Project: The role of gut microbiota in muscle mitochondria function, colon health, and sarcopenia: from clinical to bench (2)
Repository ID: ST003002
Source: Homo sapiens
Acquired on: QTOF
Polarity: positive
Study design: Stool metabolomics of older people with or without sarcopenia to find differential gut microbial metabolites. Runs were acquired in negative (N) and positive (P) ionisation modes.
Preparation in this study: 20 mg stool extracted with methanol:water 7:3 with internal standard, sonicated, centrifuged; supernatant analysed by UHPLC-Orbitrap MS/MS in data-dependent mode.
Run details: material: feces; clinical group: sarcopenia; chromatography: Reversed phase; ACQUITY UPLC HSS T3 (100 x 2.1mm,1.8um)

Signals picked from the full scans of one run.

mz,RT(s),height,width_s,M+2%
165.090,214,7.1e2,38,-
151.075,214,4.0e2,29,-
167.106,215,1.2e3,42,-
251.126,215,6.7e2,25,-
153.091,215,5.1e2,40,-
319.129,215,9.4e2,4,-
350.135,215,4.6e2,2,-
327.135,215,4.4e2,2,-
295.115,215,4.1e2,4,-
271.152,215,3.6e2,5,-
232.003,215,3.1e2,2,-
305.150,216,9.8e2,3,-
341.110,216,7.7e2,3,-
207.100,216,7.3e2,42,-
269.175,216,6.2e2,2,-
337.163,216,4.1e2,10,-
53.019,216,2.8e2,4,-
214.108,216,6.8e2,2,-
309.131,216,5.3e2,17,-
180.103,216,3.8e2,2,-
196.097,216,3.8e2,2,-
208.097,217,9.5e2,4,-
453.343,217,6.2e2,2,-
248.090,217,4.2e2,3,-
83.050,217,3.4e2,5,-
475.325,217,4.0e2,2,-
136.922,217,2.8e2,3,-
311.146,217,2.7e2,7,-
267.121,218,7.9e2,36,-
241.105,218,7.0e2,13,-
585.287,218,6.9e2,3,-
167.070,218,4.1e2,4,-
100.076,218,3.6e2,11,-
130.159,218,3.6e2,7,-
321.131,218,2.9e2,12,-
281.136,218,9.6e2,39,-
87.044,218,8.0e2,35,-
357.182,218,6.5e2,6,-
323.193,218,3.9e2,5,-
77.039,218,3.2e2,17,-
301.127,219,6.7e2,3,-
309.179,219,4.2e2,3,-
125.096,219,3.8e2,7,-
163.038,219,7.0e2,3,-
109.065,219,5.6e2,51,-
257.139,219,3.4e2,7,-
283.153,220,7.4e2,28,-
182.082,220,9.4e2,3,-
279.121,220,8.7e2,31,-
164.070,220,7.2e2,3,-
433.237,220,6.7e2,4,-
321.094,220,5.8e2,2,-
293.185,220,4.2e2,3,-
97.065,220,4.2e2,40,-
169.123,220,4.1e2,12,-
385.160,220,3.9e2,4,-
213.114,220,3.5e2,14,-
332.191,220,3.2e2,3,-
345.141,221,1.6e3,3,-
214.107,221,1.2e3,2,-
196.096,221,6.0e2,3,-
141.091,221,3.6e2,23,-
155.070,221,3.4e2,6,-
376.223,221,3.4e2,4,-
653.334,221,1.2e3,3,-
318.181,221,9.0e2,3,-
169.086,221,2.9e2,17,-
412.143,222,1.5e3,4,-
255.121,222,3.5e2,32,-
215.127,222,3.3e2,13,-
95.049,222,6.3e2,41,-
193.122,222,4.8e2,33,-
428.216,223,3.9e2,2,-
336.182,223,4.7e2,2,-
225.148,224,7.2e2,37,-
629.312,224,5.2e2,2,-
301.116,224,5.0e2,2,-
166.087,224,4.3e2,3,-
338.967,224,4.0e2,21,-
259.939,224,3.2e2,9,-
253.105,224,4.0e2,18,-
157.974,224,3.6e2,6,-
130.108,224,3.2e2,3,-
337.175,225,1.5e3,5,-
366.213,225,3.3e2,2,-
120.080,225,3.1e2,4,-
417.152,226,6.4e2,2,-
353.169,226,5.3e2,3,-
445.279,226,5.2e2,2,-
205.122,226,4.9e2,46,-
262.981,226,4.6e2,50,-
285.130,226,3.2e2,28,-
70.981,226,3.9e2,8,-
107.967,226,3.8e2,10,-
279.164,226,3.5e2,3,-
125.025,226,2.9e2,4,-
697.360,227,9.3e2,2,-
240.987,227,2.9e2,10,-
429.281,227,4.1e2,17,-
151.112,228,5.5e2,25,-
